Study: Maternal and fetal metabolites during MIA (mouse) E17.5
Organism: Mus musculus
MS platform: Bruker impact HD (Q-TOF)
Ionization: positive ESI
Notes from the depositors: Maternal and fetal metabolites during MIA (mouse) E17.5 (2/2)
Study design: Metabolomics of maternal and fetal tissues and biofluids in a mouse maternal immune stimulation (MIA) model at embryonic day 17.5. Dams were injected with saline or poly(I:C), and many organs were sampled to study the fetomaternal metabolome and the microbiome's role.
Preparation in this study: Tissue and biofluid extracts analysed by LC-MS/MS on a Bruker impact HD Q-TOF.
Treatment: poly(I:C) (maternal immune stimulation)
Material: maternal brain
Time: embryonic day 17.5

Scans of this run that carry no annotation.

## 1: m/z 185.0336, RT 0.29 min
mz[86.0947]=8
mz[124.9381]=8
mz[125.0002]=22
mz[157.0081]=10
mz[185.0354]=100

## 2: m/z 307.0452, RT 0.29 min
mz[102.0513]=5
mz[130.0526]=8
mz[132.0780]=36
mz[158.9239]=10
mz[162.0722]=8
mz[174.1197]=5
mz[175.0055]=10
mz[178.9731]=7
mz[193.1352]=7
mz[307.0458]=100

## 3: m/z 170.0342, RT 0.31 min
mz[84.0363]=4
mz[124.0881]=4
mz[125.0744]=4
mz[134.0547]=4
mz[136.0622]=3
mz[147.0161]=5
mz[151.0471]=9
mz[152.0219]=15
mz[153.0328]=11
mz[170.0348]=100

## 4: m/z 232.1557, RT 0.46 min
mz[85.0267]=48
mz[152.0696]=17
mz[162.9694]=18
mz[173.0813]=18
mz[175.0399]=13
mz[180.9854]=12
mz[188.0185]=12
mz[208.9744]=17
mz[215.0779]=12
mz[232.1524]=100

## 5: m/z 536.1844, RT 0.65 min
mz[136.0619]=49
mz[137.0461]=27
mz[138.0364]=3
mz[148.0598]=3
mz[238.0598]=3
mz[268.1053]=100
mz[269.0477]=3
mz[269.0832]=3
mz[269.1089]=10
mz[308.0835]=2

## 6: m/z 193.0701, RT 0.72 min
mz[122.0708]=6
mz[128.0543]=10
mz[133.9588]=6
mz[135.0485]=6
mz[135.0702]=7
mz[136.0622]=15
mz[170.0420]=11
mz[170.0668]=100
mz[174.0611]=9
mz[177.0711]=8

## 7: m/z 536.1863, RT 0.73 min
mz[136.0625]=60
mz[137.0469]=39
mz[138.0496]=2
mz[268.1056]=100
mz[269.1000]=12

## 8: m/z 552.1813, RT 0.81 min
mz[137.0469]=17
mz[151.9809]=7
mz[152.0576]=100
mz[224.1073]=5
mz[249.0311]=5
mz[269.0875]=6
mz[284.0599]=7
mz[284.0998]=54
mz[291.0907]=6
mz[321.9402]=5

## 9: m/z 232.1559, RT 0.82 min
mz[85.0278]=35
mz[132.9840]=8
mz[153.0606]=9
mz[161.9494]=8
mz[173.0804]=11
mz[176.9868]=10
mz[179.9738]=17
mz[195.9762]=9
mz[208.9775]=14
mz[232.1566]=100

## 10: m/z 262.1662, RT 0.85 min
mz[85.0275]=32
mz[97.0636]=11
mz[128.9559]=14
mz[130.0875]=47
mz[142.0307]=11
mz[145.0552]=14
mz[158.0492]=16
mz[166.0093]=13
mz[218.0490]=13
mz[262.1659]=100

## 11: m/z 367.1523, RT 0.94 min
mz[136.0658]=13
mz[144.0837]=14
mz[156.0830]=21
mz[184.0756]=17
mz[188.0713]=15
mz[230.0833]=40
mz[247.1112]=31
mz[271.1049]=18
mz[365.1399]=14
mz[367.1522]=100

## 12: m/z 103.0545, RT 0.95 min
mz[79.0191]=5
mz[88.0240]=50
mz[97.0281]=63
mz[103.0551]=100

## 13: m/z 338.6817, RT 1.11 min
mz[85.0518]=17
mz[100.0764]=21
mz[129.1043]=32
mz[156.0750]=23
mz[201.0483]=20
mz[278.1654]=23
mz[303.1585]=53
mz[330.1835]=21
mz[337.1064]=100
mz[338.6812]=67

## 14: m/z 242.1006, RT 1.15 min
mz[84.0474]=9
mz[136.0477]=8
mz[184.8717]=6
mz[197.1549]=8
mz[206.1975]=9
mz[209.0905]=10
mz[223.1091]=6
mz[224.0448]=9
mz[224.0924]=9
mz[242.1040]=100

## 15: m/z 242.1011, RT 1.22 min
mz[90.0556]=4
mz[155.0769]=5
mz[180.0101]=5
mz[187.0730]=4
mz[196.9400]=5
mz[197.1705]=5
mz[224.0586]=5
mz[224.9516]=4
mz[226.0730]=5
mz[242.1030]=100

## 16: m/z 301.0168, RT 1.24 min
mz[136.0420]=10
mz[136.0614]=27
mz[185.0837]=12
mz[186.0912]=34
mz[204.0341]=9
mz[221.0607]=100
mz[222.0654]=16
mz[223.0599]=32
mz[242.0945]=10
mz[276.0806]=16

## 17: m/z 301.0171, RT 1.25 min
mz[110.0685]=6
mz[184.0743]=12
mz[185.0819]=21
mz[186.0919]=43
mz[219.0475]=10
mz[221.0601]=100
mz[222.0623]=18
mz[223.0566]=27
mz[224.0596]=6
mz[301.0170]=18

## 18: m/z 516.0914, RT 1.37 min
mz[136.0630]=54
mz[137.0470]=8
mz[148.0602]=12
mz[183.1143]=9
mz[188.0721]=8
mz[293.0973]=8
mz[429.0181]=14
mz[447.0314]=11
mz[473.4342]=9
mz[516.0912]=100

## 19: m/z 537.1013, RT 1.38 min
mz[129.1018]=15
mz[130.0485]=13
mz[136.0629]=100
mz[137.0669]=13
mz[184.0987]=15
mz[293.1021]=21
mz[428.0394]=36
mz[473.0845]=22
mz[508.0028]=39
mz[509.0043]=15

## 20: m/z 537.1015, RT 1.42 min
mz[136.0608]=100
mz[231.0432]=15
mz[312.0479]=18
mz[428.0047]=19
mz[428.0435]=31
mz[437.1603]=26
mz[464.1300]=12
mz[508.0092]=58
mz[535.0710]=15
mz[537.0970]=49

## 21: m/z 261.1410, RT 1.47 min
mz[75.0470]=21
mz[84.0427]=62
mz[86.0959]=92
mz[129.8878]=19
mz[130.0517]=32
mz[132.1012]=100
mz[143.1203]=20
mz[200.9850]=18
mz[240.0602]=19
mz[244.1228]=23

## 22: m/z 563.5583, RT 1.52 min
mz[115.0875]=22
mz[136.0611]=100
mz[142.0328]=25
mz[148.0622]=24
mz[216.0916]=22
mz[314.0532]=22
mz[428.0426]=60
mz[560.3075]=35
mz[560.9615]=30
mz[561.3106]=50

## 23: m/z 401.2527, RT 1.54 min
mz[87.1022]=15
mz[136.0642]=28
mz[197.1214]=16
mz[201.0868]=15
mz[201.9898]=16
mz[337.6869]=22
mz[363.2083]=20
mz[385.1924]=24
mz[399.1812]=31
mz[401.2485]=100

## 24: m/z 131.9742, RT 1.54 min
mz[84.9561]=27
mz[86.0032]=24
mz[90.0539]=54
mz[90.9491]=15
mz[120.0261]=100
mz[122.0187]=32
mz[131.9732]=90

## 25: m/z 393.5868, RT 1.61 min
mz[84.0473]=5
mz[86.0957]=8
mz[129.1011]=6
mz[136.0633]=100
mz[214.0986]=7
mz[216.0787]=9
mz[243.0890]=10
mz[348.0721]=30
mz[349.0718]=6
mz[360.1450]=6

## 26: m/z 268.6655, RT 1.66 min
mz[130.9978]=15
mz[136.0637]=18
mz[156.0759]=23
mz[202.9640]=22
mz[208.0927]=15
mz[212.0649]=17
mz[217.0932]=16
mz[235.1210]=23
mz[253.1280]=100
mz[265.0251]=16

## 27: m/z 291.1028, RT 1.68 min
mz[130.0834]=17
mz[132.0106]=19
mz[139.0199]=27
mz[156.0522]=49
mz[162.1116]=17
mz[188.0751]=18
mz[200.0362]=28
mz[223.1190]=15
mz[225.0410]=15
mz[291.1005]=100

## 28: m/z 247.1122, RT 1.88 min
mz[101.0414]=16
mz[127.0602]=17
mz[130.0492]=18
mz[131.0405]=12
mz[144.0841]=13
mz[144.1042]=27
mz[156.0364]=12
mz[210.0846]=11
mz[230.0804]=17
mz[247.1131]=100

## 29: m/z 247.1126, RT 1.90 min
mz[86.0941]=16
mz[110.0942]=9
mz[127.0575]=12
mz[130.0526]=10
mz[138.1299]=11
mz[144.0835]=29
mz[179.0360]=11
mz[215.1314]=9
mz[230.0891]=19
mz[247.1151]=100

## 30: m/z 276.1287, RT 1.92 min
mz[79.0584]=12
mz[84.0448]=14
mz[130.0892]=14
mz[137.0966]=12
mz[157.0317]=11
mz[172.1379]=15
mz[254.0807]=12
mz[257.0149]=14
mz[261.1005]=16
mz[276.1282]=100
